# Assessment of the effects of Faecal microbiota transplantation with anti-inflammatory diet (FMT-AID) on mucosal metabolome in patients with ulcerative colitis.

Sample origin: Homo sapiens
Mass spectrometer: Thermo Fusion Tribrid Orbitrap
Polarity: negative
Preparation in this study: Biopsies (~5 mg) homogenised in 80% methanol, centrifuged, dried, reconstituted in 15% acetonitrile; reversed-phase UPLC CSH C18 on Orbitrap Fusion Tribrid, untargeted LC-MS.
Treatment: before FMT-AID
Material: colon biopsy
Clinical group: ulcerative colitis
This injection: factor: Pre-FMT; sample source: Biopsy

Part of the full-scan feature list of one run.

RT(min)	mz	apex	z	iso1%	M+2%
1.56	152.0022	2.4e4	-	-	-
1.56	145.0618	2.3e4	-	-	-
1.56	193.8214	2.0e4	-	-	-
1.56	262.9045	1.9e4	-	-	-
1.59	286.9256	1.7e5	-	-	-
1.59	166.8349	1.6e5	-	-	-
1.59	288.9227	1.5e5	-	-	-
1.59	168.8320	8.6e4	-	-	-
1.59	250.9489	8.1e4	-	-	-
1.59	231.9995	7.3e4	-	-	-
1.59	144.8696	7.1e4	-	-	-
1.59	146.8667	6.7e4	-	-	-
1.59	290.9197	5.8e4	-	-	-
1.59	252.9460	5.6e4	-	-	-
1.59	135.0350	4.5e4	-	-	-
1.59	170.9410	4.2e4	-	-	-
1.59	126.0308	3.6e4	-	-	-
1.59	235.8503	3.6e4	-	-	-
1.59	196.6273	3.0e4	-	-	-
1.59	258.9939	2.7e4	-	-	-
1.59	213.0172	2.3e4	-	-	-
1.59	334.8829	2.2e4	-	-	-
1.59	138.0196	2.1e4	-	-	-
1.59	406.0124	2.1e4	-	-	-
1.59	358.8368	2.0e4	-	-	-
1.59	128.8812	1.9e4	-	-	-
1.59	607.0788	1.8e4	-	-	-
1.62	195.8066	2.8e5	-	-	-
1.62	199.7991	1.8e5	-	-	-
1.62	154.8984	1.8e5	-	-	-
1.62	140.0117	1.1e5	-	-	-
1.62	156.8955	1.1e5	-	-	-
1.62	154.9187	1.0e5	-	-	-
1.62	96.9221	7.8e4	-	-	-
1.62	215.1040	6.6e4	-	-	-
1.62	404.0151	6.4e4	-	-	-
1.62	161.8422	5.8e4	-	-	-
1.62	159.8450	4.7e4	-	-	-
1.62	211.8741	4.2e4	-	-	-
1.62	311.0383	3.8e4	-	-	-
1.62	298.9633	3.7e4	-	-	-
1.62	201.7963	3.4e4	-	-	-
1.62	156.9158	3.1e4	-	-	-
1.62	254.9811	2.8e4	-	-	-
1.62	140.9179	2.6e4	-	-	-
1.62	230.1149	2.3e4	-	-	-
1.62	193.0359	2.2e4	-	-	-
1.62	336.0611	1.8e4	-	-	-
1.62	191.8608	1.8e4	-	-	-
1.62	184.0381	1.8e4	-	-	-
1.65	243.7555	2.8e5	-	-	-
1.65	239.7605	2.3e5	-	-	-
1.65	245.7526	8.0e4	-	-	-
1.65	158.8467	6.6e4	-	-	-
1.65	152.8836	4.4e4	-	-	-
1.65	288.1205	4.1e4	-	-	-
1.65	613.1411	4.1e4	-	-	-
1.65	138.9208	3.4e4	-	-	-
1.65	195.8296	2.1e4	-	-	-
1.65	200.6447	1.8e4	-	-	-
1.68	195.8074	2.4e5	-	-	-
1.68	166.8356	1.4e5	-	-	-
1.68	187.1089	7.9e4	-	-	-
1.68	197.8198	4.6e4	-	-	-
1.68	195.8240	4.1e4	-	-	-
1.68	212.8870	3.4e4	-	-	-
1.68	199.7928	3.3e4	-	-	-
1.68	195.0012	3.0e4	-	-	-
1.68	201.7973	2.8e4	-	-	-
1.68	204.0874	1.8e4	-	-	-
1.71	195.8185	1.8e5	-	-	-
1.71	199.8002	1.4e5	-	-	-
1.71	174.8871	1.1e5	-	-	-
1.71	199.8115	9.8e4	-	-	-
1.71	180.8594	2.3e4	-	-	-
1.74	411.6536	2.4e5	-	-	-
1.74	415.6476	1.7e5	-	-	-
1.74	297.7336	1.6e5	-	-	-
1.74	295.7365	1.3e5	1	16	-
1.74	409.6566	1.0e5	-	-	-
1.74	80.9167	9.5e4	-	-	-
1.74	417.6448	7.3e4	-	-	-
1.74	437.6881	6.6e4	-	-	-
1.74	293.0663	4.1e4	-	-	-
1.74	243.0988	3.9e4	-	-	-
1.74	469.7131	3.8e4	-	-	-
1.74	273.9666	3.5e4	-	-	-
1.74	198.6360	3.4e4	-	-	-
1.74	467.7161	2.8e4	-	-	-
1.74	353.8588	2.7e4	-	-	-
1.74	337.0561	2.4e4	-	-	-
1.74	471.7099	2.4e4	-	-	-
1.74	214.8842	2.4e4	-	-	-
1.74	201.9676	2.3e4	-	-	-
1.74	195.7956	2.3e4	-	-	-
1.74	208.8248	2.1e4	-	-	-
1.74	126.8811	1.9e4	-	-	-
1.77	441.6819	1.6e5	-	-	-
1.77	439.6849	1.5e5	-	-	-
1.77	443.6789	1.1e5	-	-	-
